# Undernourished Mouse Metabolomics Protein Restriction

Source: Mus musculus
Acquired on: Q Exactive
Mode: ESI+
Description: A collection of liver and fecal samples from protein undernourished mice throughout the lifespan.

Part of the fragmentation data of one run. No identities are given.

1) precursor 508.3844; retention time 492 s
- 55.0527 (8);
- 57.0682 (6);
- 67.0522 (8);
- 69.0677 (17);
- 71.0468 (7);
- 81.0674 (28);
- 95.0824 (27);
- 109.0980 (20);
- 123.1133 (7);
- 137.0553 (11);
- 137.1290 (8);
- 149.0913 (9);
- 151.0705 (25);
- 165.0495 (9);
- 165.0862 (16);
- 167.0651 (88);
- 175.0695 (8);
- 177.0850 (6);
- 189.0849 (11);
- 427.3034 (26);
- 445.2595 (8);
- 445.3172 (100)

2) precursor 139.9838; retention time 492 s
- 55.0277 (9);
- 57.9332 (19);
- 58.0636 (100);
- 69.0678 (18);
- 70.0630 (19);
- 72.0785 (10);
- 83.0578 (35);
- 116.9684 (76);
- 123.0876 (9);
- 135.9388 (5);
- 137.8920 (7)

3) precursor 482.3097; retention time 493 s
- 55.0525 (4);
- 57.0321 (10);
- 57.0684 (26);
- 71.0833 (26);
- 75.8729 (3);
- 81.0673 (10);
- 85.0985 (11);
- 95.0826 (10);
- 113.8865 (4);
- 341.2941 (100);
- 427.2869 (4);
- 440.3207 (4)

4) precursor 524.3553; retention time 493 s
- 60.0791 (7);
- 81.0674 (2);
- 86.0937 (34);
- 98.9813 (3);
- 104.1038 (3);
- 124.9960 (22);
- 165.0858 (5);
- 184.0677 (100);
- 387.2773 (3);
- 524.3536 (6)

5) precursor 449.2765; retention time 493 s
- 89.0358 (3);
- 117.0298 (16);
- 145.0239 (48);
- 149.0552 (5);
- 177.0491 (100)

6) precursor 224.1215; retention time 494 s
- 56.9407 (22);
- 58.0636 (13);
- 60.0791 (9);
- 72.9348 (24);
- 79.0518 (21);
- 90.9448 (6);
- 91.0512 (17);
- 93.0670 (65);
- 95.0463 (6);
- 97.9656 (23);
- 113.9602 (100);
- 114.9448 (5);
- 119.0457 (8);
- 121.0609 (23);
- 131.9703 (20);
- 141.9542 (67);
- 155.9696 (14);
- 159.9641 (65);
- 165.0494 (32);
- 177.9507 (7);
- 200.9661 (15);
- 224.1211 (95)

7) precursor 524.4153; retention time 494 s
- 60.0791 (7);
- 71.0708 (2);
- 81.0674 (3);
- 86.0937 (30);
- 95.0825 (3);
- 104.1044 (3);
- 124.9961 (20);
- 165.0858 (7);
- 184.0676 (100);
- 387.2781 (5);
- 443.3359 (2)

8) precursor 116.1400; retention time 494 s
- 57.0683 (1);
- 60.0426 (1);
- 70.0630 (4);
- 72.0785 (2);
- 74.0941 (47);
- 81.0674 (2);
- 98.0934 (17);
- 116.1398 (100)

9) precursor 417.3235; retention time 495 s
- 69.0677 (3);
- 81.0673 (11);
- 95.0824 (3);
- 109.0615 (10);
- 109.0978 (3);
- 137.0555 (100);
- 163.0703 (2);
- 165.0867 (2);
- 177.0855 (7);
- 191.0992 (2);
- 417.3229 (6)

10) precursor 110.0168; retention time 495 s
- 51.9309 (2);
- 77.9964 (17);
- 87.0013 (100);
- 96.0063 (5)

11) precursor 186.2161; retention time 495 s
- 57.0683 (11);
- 59.9387 (2);
- 60.9362 (2);
- 74.0940 (3);
- 75.9329 (2);
- 77.9624 (2);
- 81.0674 (2);
- 100.9641 (3);
- 115.0332 (2);
- 115.9503 (2);
- 116.9479 (5);
- 116.9686 (2);
- 117.9566 (2);
- 117.9761 (2);
- 118.9641 (8);
- 119.9717 (12);
- 123.1137 (2);
- 130.1550 (15);
- 163.9599 (3);
- 186.2159 (100)

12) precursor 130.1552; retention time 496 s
- 57.0684 (10);
- 74.0216 (1);
- 74.0941 (9);
- 77.9963 (9);
- 84.0781 (2);
- 86.0037 (1);
- 86.0935 (2);
- 87.0014 (34);
- 88.1093 (41);
- 96.0065 (2);
- 113.9601 (7);
- 130.1551 (100)

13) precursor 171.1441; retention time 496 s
- 55.0528 (22);
- 72.0422 (94);
- 74.0595 (3);
- 83.0830 (33);
- 89.0682 (100);
- 171.1440 (95)

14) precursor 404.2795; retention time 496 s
- 67.0523 (3);
- 81.0673 (3);
- 95.0825 (7);
- 105.0666 (5);
- 107.0457 (5);
- 121.0610 (3);
- 122.0687 (8);
- 123.0765 (10);
- 135.0763 (4);
- 150.0629 (19);
- 151.0707 (100);
- 152.0783 (6);
- 164.0783 (6);
- 173.0907 (3);
- 175.0694 (2);
- 177.0852 (4);
- 187.1057 (4);
- 189.0851 (4);
- 191.1008 (17);
- 358.2761 (3);
- 386.2695 (13);
- 404.2791 (77)

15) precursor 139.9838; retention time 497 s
- 55.0277 (15);
- 57.9332 (27);
- 58.0636 (100);
- 66.0050 (6);
- 69.0677 (11);
- 69.0984 (6);
- 70.0630 (14);
- 80.0471 (7);
- 83.0577 (34);
- 116.9682 (75)

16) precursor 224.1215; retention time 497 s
- 56.9407 (23);
- 58.0635 (12);
- 60.0791 (8);
- 72.9349 (21);
- 79.0518 (17);
- 90.9448 (6);
- 91.0513 (13);
- 93.0671 (60);
- 95.0462 (5);
- 97.9659 (22);
- 113.9602 (100);
- 114.9449 (5);
- 119.0454 (7);
- 121.0611 (18);
- 131.9703 (21);
- 141.9543 (53);
- 155.9704 (17);
- 159.9642 (66);
- 165.0495 (32);
- 177.9510 (6);
- 200.9662 (18);
- 224.1211 (75)

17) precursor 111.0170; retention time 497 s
- 56.0482 (8);
- 57.0434 (7);
- 69.0425 (13);
- 70.0630 (100);
- 88.0015 (98);
- 93.0418 (22);
- 97.0065 (43)

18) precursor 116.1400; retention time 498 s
- 58.0636 (1);
- 60.0428 (1);
- 70.0630 (3);
- 72.0785 (3);
- 74.0941 (45);
- 81.0672 (2);
- 98.0934 (17);
- 116.1399 (100)

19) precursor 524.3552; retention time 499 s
- 57.0683 (2);
- 60.0791 (14);
- 71.0709 (4);
- 71.0832 (2);
- 86.0937 (50);
- 98.9811 (2);
- 104.1038 (100);
- 124.9960 (23);
- 184.0676 (92);
- 461.3459 (5);
- 506.3448 (9);
- 524.3546 (43)

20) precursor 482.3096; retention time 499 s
- 55.0529 (4);
- 57.0318 (5);
- 57.0683 (26);
- 62.0583 (38);
- 67.0524 (6);
- 69.0678 (5);
- 71.0834 (18);
- 78.9774 (3);
- 81.0673 (7);
- 83.0828 (4);
- 85.0987 (11);
- 93.0835 (3);
- 95.0824 (8);
- 97.0983 (4);
- 98.9810 (4);
- 109.0979 (5);
- 155.0054 (7);
- 195.0948 (4);
- 310.3005 (14);
- 341.2942 (100);
- 421.2577 (8);
- 464.2983 (7)

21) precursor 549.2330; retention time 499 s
- 59.9944 (5);
- 86.9778 (6);
- 202.9020 (6);
- 237.2671 (8);
- 419.2077 (11);
- 521.2395 (14);
- 549.2333 (100)

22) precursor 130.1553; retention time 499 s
- 57.0683 (10);
- 70.0630 (1);
- 74.0214 (3);
- 74.0941 (12);
- 77.9964 (10);
- 84.0785 (1);
- 86.0034 (1);
- 86.0935 (2);
- 87.0013 (39);
- 88.1094 (41);
- 96.0062 (2);
- 113.9603 (6);
- 130.1550 (100)

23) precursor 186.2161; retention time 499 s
- 49.9994 (1);
- 57.0683 (7);
- 59.9389 (1);
- 60.9362 (2);
- 74.0941 (4);
- 86.0575 (2);
- 100.9635 (3);
- 115.9508 (2);
- 116.9479 (5);
- 117.9558 (4);
- 117.9651 (2);
- 118.9637 (12);
- 119.9716 (13);
- 130.1549 (17);
- 133.9602 (2);
- 163.9596 (2);
- 186.2159 (100)

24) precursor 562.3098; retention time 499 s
- 60.0790 (5);
- 71.0707 (3);
- 83.1125 (3);
- 86.0936 (26);
- 104.1037 (100);
- 231.2417 (4);
- 452.1937 (4);
- 503.2355 (25);
- 562.3109 (20)

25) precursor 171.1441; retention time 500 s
- 55.0528 (21);
- 64.8887 (4);
- 64.9130 (3);
- 72.0422 (100);
- 83.0830 (26);
- 89.0682 (90);
- 91.1243 (3);
- 110.9202 (3);
- 160.9235 (3);
- 171.1439 (97)

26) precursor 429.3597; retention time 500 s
- 55.0528 (5);
- 57.0687 (4);
- 69.0677 (8);
- 81.0673 (5);
- 83.0829 (6);
- 100.9752 (5);
- 132.9617 (5);
- 137.0919 (12);
- 149.0916 (87);
- 165.0860 (100);
- 167.0650 (6);
- 183.1501 (4);
- 402.2854 (5);
- 407.4395 (5)

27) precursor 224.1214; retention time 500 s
- 56.9407 (24);
- 58.0635 (14);
- 60.0790 (7);
- 72.9349 (19);
- 79.0517 (18);
- 90.9449 (6);
- 91.0515 (13);
- 93.0670 (64);
- 97.9657 (29);
- 113.9602 (100);
- 119.0455 (8);
- 121.0610 (21);
- 131.9705 (19);
- 137.9597 (5);
- 141.9542 (50);
- 155.9698 (16);
- 159.9426 (5);
- 159.9642 (69);
- 165.0495 (36);
- 177.9511 (8);
- 200.9664 (17);
- 224.1211 (94)

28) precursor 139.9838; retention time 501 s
- 55.0277 (12);
- 57.9333 (17);
- 58.0635 (100);
- 69.0679 (15);
- 70.0629 (18);
- 72.0785 (9);
- 80.8737 (5);
- 83.0578 (33);
- 116.9684 (47)

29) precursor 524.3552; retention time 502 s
- 57.0683 (4);
- 60.0792 (12);
- 71.0707 (4);
- 86.0937 (46);
- 95.0825 (2);
- 98.9812 (3);
- 104.1038 (100);
- 124.9961 (22);
- 184.0677 (89);
- 506.3451 (9);
- 524.3547 (49)

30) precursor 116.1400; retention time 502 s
- 56.0480 (1);
- 57.0682 (1);
- 60.0428 (1);
- 70.0629 (4);
- 71.0834 (1);
- 72.0786 (2);
- 74.0941 (49);
- 81.0673 (3);
- 98.0934 (22);
- 116.1398 (100)

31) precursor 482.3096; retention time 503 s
- 57.0684 (20);
- 62.0583 (30);
- 67.0524 (6);
- 71.0834 (14);
- 74.8729 (5);
- 81.0671 (7);
- 83.0830 (8);
- 85.0988 (9);
- 155.0056 (7);
- 189.7933 (5);
- 212.7858 (6);
- 310.3008 (16);
- 341.2941 (100);
- 344.9932 (6);
- 421.2580 (9);
- 433.9586 (7)

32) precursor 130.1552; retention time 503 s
- 57.0684 (9);
- 59.0587 (1);
- 70.0629 (1);
- 72.0785 (6);
- 72.9986 (1);
- 74.0213 (2);
- 74.0941 (11);
- 77.9965 (6);
- 84.0780 (1);
- 85.0732 (1);
- 86.0936 (2);
- 87.0013 (22);
- 87.0889 (1);
- 88.1093 (40);
- 96.0063 (2);
- 113.0676 (1);
- 113.9601 (5);
- 130.1550 (100)

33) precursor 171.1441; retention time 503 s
- 55.0527 (17);
- 72.0421 (99);
- 83.0829 (32);
- 89.0681 (100);
- 100.1088 (5);
- 171.1438 (95)

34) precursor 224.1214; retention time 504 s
- 56.9407 (20);
- 58.0635 (11);
- 60.0791 (5);
- 72.9348 (20);
- 79.0518 (13);
- 90.9448 (8);
- 91.0514 (13);
- 93.0670 (47);
- 97.9657 (25);
- 113.9602 (100);
- 114.9445 (6);
- 119.0454 (6);
- 121.0611 (16);
- 131.9704 (19);
- 137.9599 (5);
- 141.9542 (56);
- 155.9697 (18);
- 159.9641 (74);
- 165.0495 (28);
- 177.9511 (7);
- 200.9664 (19);
- 224.1211 (70)

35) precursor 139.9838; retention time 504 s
- 57.9333 (16);
- 58.0635 (100);
- 69.0678 (14);
- 70.0630 (19);
- 72.0783 (9);
- 75.9084 (6);
- 83.0578 (47);
- 97.0730 (12);
- 116.9683 (54);
- 123.0878 (7)

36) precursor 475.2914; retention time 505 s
- 50.9681 (3);
- 81.0673 (4);
- 89.0356 (3);
- 109.0979 (3);
- 117.0296 (17);
- 139.0492 (4);
- 145.0239 (48);
- 149.0559 (5);
- 177.0492 (100);
- 212.0848 (4)

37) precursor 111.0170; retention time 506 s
- 70.0630 (100);
- 88.0015 (80);
- 93.0418 (22);
- 96.0654 (9);
- 97.0065 (25);
- 105.0481 (7)

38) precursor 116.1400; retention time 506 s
- 55.0528 (1);
- 56.0480 (1);
- 57.0683 (1);
- 60.0426 (1);
- 70.0630 (6);
- 71.0835 (2);
- 72.0785 (2);
- 74.0941 (48);
- 81.0673 (3);
- 98.0934 (21);
- 116.1398 (100)

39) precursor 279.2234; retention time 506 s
- 67.0146 (4);
- 67.0522 (46);
- 69.0675 (6);
- 73.9217 (4);
- 79.0518 (7);
- 81.0673 (54);
- 89.8962 (4);
- 95.0826 (37);
- 109.0979 (26);
- 121.0244 (5);
- 123.0199 (5);
- 123.1129 (13);
- 124.0830 (7);
- 137.1285 (6);
- 149.0188 (65);
- 173.0461 (16);
- 201.0400 (77);
- 219.0503 (100);
- 279.2238 (28)

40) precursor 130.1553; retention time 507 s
- 57.0685 (8);
- 74.0212 (2);
- 74.0941 (9);
- 77.9963 (6);
- 84.0783 (1);
- 86.0037 (2);
- 86.0938 (2);
- 87.0013 (29);
- 88.1093 (38);
- 96.0064 (2);
- 113.9602 (7);
- 130.1551 (100)

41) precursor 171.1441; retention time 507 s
- 55.0528 (19);
- 72.0422 (91);
- 83.0829 (25);
- 89.0681 (85);
- 100.1089 (5);
- 171.1438 (100)

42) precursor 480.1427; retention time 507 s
- 73.0445 (29);
- 91.0546 (19);
- 149.0403 (5);
- 167.0502 (20);
- 207.0251 (4);
- 209.0057 (7);
- 223.0343 (2);
- 223.0566 (65);
- 225.0358 (100);
- 227.0151 (12);
- 266.9911 (12);
- 268.9686 (3);
- 281.0422 (7);
- 283.0210 (15);
- 285.0007 (8);
- 297.0728 (20);
- 299.0524 (73);
- 355.0584 (14);
- 359.0179 (3);
- 371.0893 (8);
- 429.0743 (2)

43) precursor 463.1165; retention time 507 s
- 73.0445 (38);
- 91.0547 (25);
- 91.0600 (3);
- 149.0404 (6);
- 167.0503 (21);
- 207.0264 (4);
- 209.0049 (8);
- 223.0565 (63);
- 223.0771 (4);
- 225.0358 (100);
- 227.0152 (12);
- 266.9905 (12);
- 268.9712 (3);
- 281.0419 (8);
- 283.0220 (20);
- 285.0004 (11);
- 297.0731 (11);
- 299.0522 (89);
- 315.1882 (3);
- 355.0580 (19);
- 359.0137 (3);
- 371.0873 (4)

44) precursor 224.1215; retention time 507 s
- 56.9407 (24);
- 58.0635 (12);
- 60.0791 (8);
- 72.9348 (24);
- 79.0518 (19);
- 91.0512 (18);
- 93.0671 (64);
- 96.9347 (6);
- 97.9657 (24);
- 113.9602 (100);
- 118.9391 (6);
- 119.0457 (6);
- 121.0611 (25);
- 131.9702 (25);
- 141.9543 (64);
- 155.9699 (15);
- 156.9777 (6);
- 159.9642 (61);
- 165.0494 (30);
- 182.9793 (6);
- 200.9663 (23);
- 224.1211 (77)

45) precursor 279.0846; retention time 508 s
- 55.9739 (2);
- 57.0684 (2);
- 67.0522 (15);
- 77.0358 (3);
- 81.0674 (14);
- 95.0826 (12);
- 109.0978 (6);
- 109.8456 (2);
- 123.1130 (5);
- 124.0831 (3);
- 149.0186 (30);
- 173.0455 (6);
- 181.7767 (3);
- 201.0400 (27);
- 218.9699 (2);
- 219.0501 (41);
- 257.7340 (2);
- 279.0844 (100)

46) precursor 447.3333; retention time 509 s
- 55.0527 (5);
- 67.0522 (5);
- 69.0678 (7);
- 81.0674 (14);
- 83.0830 (5);
- 93.0668 (4);
- 95.0826 (14);
- 97.0987 (3);
- 109.0977 (7);
- 119.0816 (4);
- 123.0764 (8);
- 135.0763 (8);
- 151.0707 (100);
- 165.0863 (3);
- 167.0648 (12);
- 176.0776 (3);
- 177.0855 (25);
- 189.0854 (4);
- 191.1007 (40);
- 205.1156 (13);
- 219.1321 (4);
- 429.3237 (7)

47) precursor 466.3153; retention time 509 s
- 55.0529 (3);
- 67.0522 (2);
- 69.0680 (3);
- 84.0781 (4);
- 95.0825 (6);
- 123.0766 (7);
- 151.0707 (100);
- 191.1005 (3);
- 294.3062 (18);
- 312.3163 (10);
- 413.3275 (2);
- 431.3391 (5);
- 448.3035 (9);
- 466.3146 (16)

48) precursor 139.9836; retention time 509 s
- 55.0276 (14);
- 57.0519 (5);
- 57.9332 (10);
- 58.0635 (100);
- 69.0677 (17);
- 70.0629 (20);
- 83.0578 (44);
- 97.0729 (8);
- 116.9684 (48);
- 123.0878 (7)

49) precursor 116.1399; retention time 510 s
- 55.0527 (1);
- 56.0479 (1);
- 57.0684 (1);
- 60.0427 (2);
- 70.0629 (4);
- 71.0834 (2);
- 72.0785 (3);
- 74.0941 (48);
- 81.0673 (3);
- 98.0933 (26);
- 116.1398 (100)

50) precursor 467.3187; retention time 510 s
- 55.0527 (5);
- 56.0480 (3);
- 69.0677 (4);
- 81.0673 (4);
- 83.0828 (3);
- 84.0782 (10);
- 95.0826 (6);
- 97.0984 (3);
- 98.9811 (5);
- 123.0764 (7);
- 151.0706 (100);
- 152.0739 (18);
- 155.0053 (4);
- 294.3063 (22);
- 295.3090 (16);
- 312.3164 (7);
- 313.3199 (10);
- 431.3384 (4);
- 432.3393 (5);
- 448.3041 (7);
- 449.3106 (6);
- 467.3172 (14)

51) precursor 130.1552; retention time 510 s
- 53.0007 (1);
- 55.0528 (2);
- 57.0684 (8);
- 59.0586 (2);
- 70.0629 (1);
- 72.0422 (1);
- 72.0786 (6);
- 74.0213 (1);
- 74.0942 (11);
- 77.9964 (6);
- 85.0734 (1);
- 86.0937 (2);
- 87.0014 (22);
- 88.0731 (1);
- 88.1093 (37);
- 113.9603 (4);
- 130.1550 (100)

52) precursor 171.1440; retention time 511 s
- 55.0528 (25);
- 72.0422 (100);
- 72.0785 (3);
- 83.0829 (21);
- 89.0681 (78);
- 100.1094 (6);
- 106.8678 (3);
- 113.1038 (5);
- 154.1287 (3);
- 171.1438 (87)

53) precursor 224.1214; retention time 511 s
- 56.9407 (21);
- 58.0635 (9);
- 60.0791 (6);
- 72.9348 (20);
- 79.0518 (17);
- 91.0515 (17);
- 93.0670 (49);
- 97.9657 (30);
- 102.9451 (7);
- 113.9602 (100);
- 119.0456 (6);
- 121.0609 (17);
- 131.9702 (20);
- 137.9597 (6);
- 141.9543 (62);
- 155.9699 (20);
- 159.9642 (67);
- 165.0497 (29);
- 177.9509 (7);
- 182.9792 (6);
- 200.9664 (21);
- 224.1211 (75)

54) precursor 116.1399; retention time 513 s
- 55.0528 (1);
- 56.0480 (1);
- 57.0684 (2);
- 58.0635 (1);
- 70.0630 (4);
- 71.0833 (2);
- 72.0785 (3);
- 74.0941 (47);
- 81.0676 (4);
- 98.0934 (25);
- 116.1398 (100)

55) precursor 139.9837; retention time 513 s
- 55.0276 (4);
- 56.0480 (4);
- 57.0433 (6);
- 58.0272 (23);
- 58.0636 (33);
- 59.0587 (2);
- 68.0474 (3);
- 69.0679 (2);
- 70.0629 (7);
- 71.0583 (7);
- 72.0421 (4);
- 72.0785 (3);
- 81.0422 (7);
- 82.0625 (4);
- 83.0578 (12);
- 97.0731 (5);
- 98.0682 (100);
- 98.0935 (3);
- 99.0522 (19);
- 116.9682 (8);
- 122.0676 (39);
- 123.0879 (5)

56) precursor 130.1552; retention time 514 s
- 55.0527 (2);
- 57.0684 (9);
- 59.0588 (5);
- 70.0630 (4);
- 72.0421 (3);
- 72.0786 (24);
- 74.0213 (1);
- 74.0941 (12);
- 77.9963 (5);
- 84.0780 (1);
- 85.0733 (6);
- 86.0037 (1);
- 86.0938 (1);
- 87.0013 (20);
- 87.0890 (4);
- 88.0729 (1);
- 88.1093 (39);
- 96.0066 (2);
- 113.0672 (5);
- 113.1039 (2);
- 113.9602 (4);
- 130.1551 (100)

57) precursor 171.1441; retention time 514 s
- 55.0528 (20);
- 59.0587 (3);
- 72.0422 (100);
- 72.0787 (3);
- 83.0829 (27);
- 89.0682 (89);
- 100.1089 (7);
- 113.1036 (9);
- 171.1438 (85)

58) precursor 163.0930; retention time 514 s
- 54.0325 (54);
- 65.9011 (4);
- 81.0423 (72);
- 82.0500 (61);
- 95.0578 (5);
- 112.8539 (5);
- 122.0676 (100);
- 123.0752 (37);
- 136.0827 (10);
- 140.0775 (13);
- 163.0926 (48)

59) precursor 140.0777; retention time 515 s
- 54.0324 (3);
- 56.0480 (5);
- 57.0432 (6);
- 58.0272 (23);
- 58.0636 (35);
- 68.0474 (4);
- 69.0677 (4);
- 70.0631 (8);
- 71.0583 (10);
- 72.0785 (6);
- 81.0422 (6);
- 82.0627 (4);
- 83.0576 (13);
- 95.0576 (4);
- 97.0730 (5);
- 98.0683 (100);
- 99.0520 (17);
- 108.0649 (4);
- 116.9684 (12);
- 122.0676 (35);
- 123.0878 (6);
- 140.0775 (29)

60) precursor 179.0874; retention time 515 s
- 68.0473 (3);
- 83.0579 (2);
- 95.0576 (12);
- 96.0527 (3);
- 97.0366 (7);
- 120.0518 (5);
- 136.0827 (2);
- 137.0780 (100);
- 161.0781 (2);
- 179.0874 (25)

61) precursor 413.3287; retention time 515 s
- 55.0529 (16);
- 57.0683 (11);
- 67.0521 (8);
- 69.0677 (29);
- 81.0673 (12);
- 83.0828 (14);
- 95.0827 (17);
- 109.0979 (10);
- 123.0773 (8);
- 125.1631 (8);
- 151.0708 (100);
- 165.0859 (73);
- 177.0851 (14);
- 179.1009 (12);
- 191.1009 (39);
- 205.1160 (64);
- 205.8984 (8);
- 212.8411 (7);
- 219.1315 (14);
- 357.2634 (10);
- 413.3275 (75)

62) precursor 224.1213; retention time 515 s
- 56.9407 (26);
- 58.0636 (11);
- 72.9349 (25);
- 79.0518 (17);
- 90.9450 (6);
- 91.0515 (11);
- 93.0671 (47);
- 97.9657 (29);
- 113.9602 (100);
- 114.9448 (5);
- 121.0613 (13);
- 131.9701 (19);
- 137.9597 (5);
- 141.9542 (50);
- 155.9696 (20);
- 156.9771 (6);
- 159.9642 (62);
- 165.0498 (24);
- 177.9511 (9);
- 182.9795 (6);
- 200.9658 (21);
- 224.1211 (75)

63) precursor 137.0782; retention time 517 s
- 55.0277 (32);
- 59.0587 (6);
- 69.0426 (24);
- 79.0266 (18);
- 83.0577 (20);
- 95.0574 (13);
- 96.0526 (100);
- 97.0604 (11);
- 108.0521 (8);
- 110.0679 (19);
- 137.0775 (64)
